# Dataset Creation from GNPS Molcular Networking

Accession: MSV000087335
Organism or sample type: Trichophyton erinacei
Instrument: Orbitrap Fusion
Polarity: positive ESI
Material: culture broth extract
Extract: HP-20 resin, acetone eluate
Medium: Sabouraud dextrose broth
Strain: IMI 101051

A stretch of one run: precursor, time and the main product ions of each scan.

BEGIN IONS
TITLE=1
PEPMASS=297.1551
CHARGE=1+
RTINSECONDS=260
279.0640 11
270.0550 5
269.2211 5
226.1111 19
199.1961 10
198.1181 100
178.8471 6
175.0531 36
171.1311 20
150.0991 68
147.0871 11
132.1001 6
130.0751 8
120.1481 7
END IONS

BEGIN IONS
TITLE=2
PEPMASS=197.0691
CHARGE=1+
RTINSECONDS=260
194.0390 9
193.0750 17
192.0591 58
190.9991 68
189.8651 14
171.0711 94
168.9650 20
168.0271 7
167.0590 26
150.0840 100
126.8770 7
END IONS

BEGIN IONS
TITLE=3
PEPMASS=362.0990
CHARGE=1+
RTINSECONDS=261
345.1700 16
344.1451 43
343.1581 18
334.1381 18
320.0941 42
316.2220 10
302.1320 26
292.1731 15
291.0511 9
274.0930 10
268.0621 13
262.1551 15
256.0291 9
236.1051 100
END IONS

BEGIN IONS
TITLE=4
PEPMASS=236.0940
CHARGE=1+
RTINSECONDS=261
177.1510 9
176.1061 100
148.1621 13
120.0341 36
END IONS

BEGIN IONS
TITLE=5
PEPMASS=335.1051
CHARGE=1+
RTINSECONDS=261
320.1190 10
317.1750 100
316.1151 13
306.1250 15
291.2310 13
288.1220 8
266.8500 13
266.1201 84
265.1701 33
264.2220 10
251.1021 10
246.1850 10
190.1051 9
189.0731 12
END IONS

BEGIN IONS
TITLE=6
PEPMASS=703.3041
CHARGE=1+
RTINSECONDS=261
687.2881 18
686.2720 69
685.2131 67
646.2830 25
549.2590 29
515.1990 56
499.2210 24
498.2281 100
487.2581 32
480.2711 19
471.3560 21
470.2591 47
311.3021 34
294.1081 33
END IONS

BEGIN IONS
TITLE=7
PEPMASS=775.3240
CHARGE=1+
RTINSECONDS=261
748.3420 39
747.3381 100
712.3391 24
711.3571 70
684.3390 8
683.3900 10
END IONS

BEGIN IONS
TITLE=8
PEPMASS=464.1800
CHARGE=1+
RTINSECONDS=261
455.8931 24
447.1331 52
446.1521 100
445.2081 95
436.1901 29
435.1900 25
432.8000 18
428.1441 35
427.0561 23
398.1041 25
393.1320 17
349.0060 19
337.1430 18
302.1270 18
END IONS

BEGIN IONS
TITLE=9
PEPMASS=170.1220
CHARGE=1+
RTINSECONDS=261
152.0131 31
140.0721 100
139.1531 7
112.0841 17
107.0850 6
100.0941 8
99.0871 5
END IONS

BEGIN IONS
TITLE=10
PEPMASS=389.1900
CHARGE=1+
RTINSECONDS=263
372.1010 10
371.1920 100
353.2050 10
324.1470 7
323.1801 72
245.1710 16
END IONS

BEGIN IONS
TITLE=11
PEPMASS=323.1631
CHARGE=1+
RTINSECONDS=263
278.1501 21
277.1611 100
211.1391 5
210.1061 69
165.1271 7
164.1021 86
96.0000 8
END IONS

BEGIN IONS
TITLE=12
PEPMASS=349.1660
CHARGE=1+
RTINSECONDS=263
333.0460 5
332.1150 76
331.1500 79
313.1201 6
276.0930 22
271.1490 20
259.1091 5
258.1381 4
247.1021 7
229.1231 100
202.1551 10
END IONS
